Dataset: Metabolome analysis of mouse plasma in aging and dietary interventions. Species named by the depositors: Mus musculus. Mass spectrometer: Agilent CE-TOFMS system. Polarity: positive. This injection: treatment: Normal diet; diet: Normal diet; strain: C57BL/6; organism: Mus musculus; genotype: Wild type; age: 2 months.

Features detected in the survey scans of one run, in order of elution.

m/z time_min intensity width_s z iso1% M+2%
267.234 1.39 2.6e3 127 - - -
153.035 1.40 5.6e3 9 - - -
164.991 1.47 3.2e3 7 - - -
182.038 1.48 2.7e3 8 - - -
85.026 1.50 5.3e3 367 - - -
153.035 1.51 5.7e3 9 - - -
165.003 1.51 3.4e3 6 - - -
67.211 1.52 3.1e3 7 - - -
165.063 1.55 5.3e3 53 - - -
116.986 1.55 4.2e3 7 - - -
162.995 1.55 3.4e3 10 - - -
66.978 1.56 3.4e3 5 - - -
67.025 1.58 3.4e3 9 - - -
66.019 1.60 8.8e3 7 - - -
355.280 1.67 6.6e3 74 - - -
153.031 1.67 6.3e3 7 - - -
66.310 1.69 7.2e3 5 - - -
66.211 1.70 9.6e3 6 - - -
162.995 1.70 3.9e3 13 - - -
116.986 1.71 4.3e3 6 - - -
117.010 1.71 2.6e3 6 - - -
162.990 1.74 3.6e3 9 - - -
93.053 1.77 4.0e3 11 - - -
66.898 1.77 3.7e3 6 - - -
67.021 1.77 3.1e3 7 - - -
66.531 1.79 5.5e3 7 - - -
165.059 1.79 4.3e3 4 - - -
297.238 1.79 2.8e3 11 - - -
97.211 1.80 2.8e3 15 - - -
66.024 1.81 9.3e3 9 - - -
66.766 1.81 4.0e3 7 - - -
68.067 1.82 2.8e3 11 - - -
66.159 1.84 1.3e4 9 - - -
65.949 1.84 9.4e3 5 - - -
487.366 1.84 3.0e3 7 - - -
297.245 1.84 2.8e3 46 - - -
67.025 1.86 3.3e3 11 - - -
65.968 1.87 9.6e3 4 - - -
83.149 1.87 2.8e3 33 - - -
55.037 1.89 1.2e4 8 - - -
116.996 1.90 4.6e3 27 - - -
153.031 1.91 6.1e3 11 - - -
413.323 1.91 3.9e3 135 - - -
65.986 1.94 9.2e3 9 - - -
66.230 1.94 9.1e3 9 - - -
355.281 1.94 6.1e3 12 - - -
66.606 1.94 4.7e3 6 - - -
385.291 1.94 2.6e3 46 - - -
66.775 1.95 4.1e3 4 - - -
182.032 1.95 3.0e3 19 - - -
66.954 1.96 3.4e3 5 - - -
66.194 1.98 1.3e4 4 - - -
66.898 1.98 3.6e3 8 - - -
135.023 2.01 2.7e3 8 - - -
66.761 2.04 3.9e3 8 - - -
162.990 2.05 4.0e3 10 - - -
87.080 2.05 2.9e3 7 - - -
66.870 2.06 3.6e3 8 - - -
67.171 2.06 3.4e3 13 - - -
66.028 2.07 9.0e3 6 - - -
125.039 2.07 2.9e3 65 - - -
65.865 2.10 1.1e4 6 - - -
165.003 2.15 3.4e3 17 - - -
66.230 2.16 8.2e3 8 - - -
107.072 2.16 3.5e3 14 - - -
67.030 2.16 3.4e3 6 - - -
487.366 2.16 3.2e3 4 - - -
67.247 2.16 2.9e3 7 - - -
68.022 2.17 4.1e3 12 - - -
67.295 2.18 2.8e3 7 - - -
162.995 2.20 3.9e3 9 - - -
116.986 2.24 4.2e3 9 - - -
66.450 2.25 5.8e3 5 - - -
117.009 2.26 2.6e3 3 - - -
182.032 2.28 3.0e3 19 - - -
107.069 2.29 3.5e3 10 - - -
93.050 2.30 4.3e3 5 - - -
66.180 2.34 1.3e4 5 - - -
67.266 2.34 2.9e3 5 - - -
66.700 2.35 4.3e3 6 - - -
66.879 2.35 3.5e3 7 - - -
122.059 2.35 3.2e3 369 - - -
165.003 2.35 3.0e3 5 - - -
116.997 2.36 4.4e3 5 - - -
67.002 2.37 3.3e3 6 - - -
385.290 2.37 2.6e3 18 - - -
67.025 2.38 3.2e3 6 - - -
66.973 2.40 3.3e3 6 - - -
66.808 2.41 3.8e3 9 - - -
125.039 2.42 2.8e3 29 - - -
182.037 2.44 2.6e3 4 - - -
153.031 2.46 6.0e3 10 - - -
183.211 2.47 2.7e3 11 - - -
68.021 2.48 4.3e3 20 - - -
67.162 2.48 3.5e3 5 - - -
66.841 2.49 3.6e3 5 - - -
162.995 2.51 3.4e3 24 - - -
311.254 2.52 4.9e3 65 - - -
297.238 2.52 2.7e3 5 1 27 -
165.003 2.54 3.3e3 5 - - -
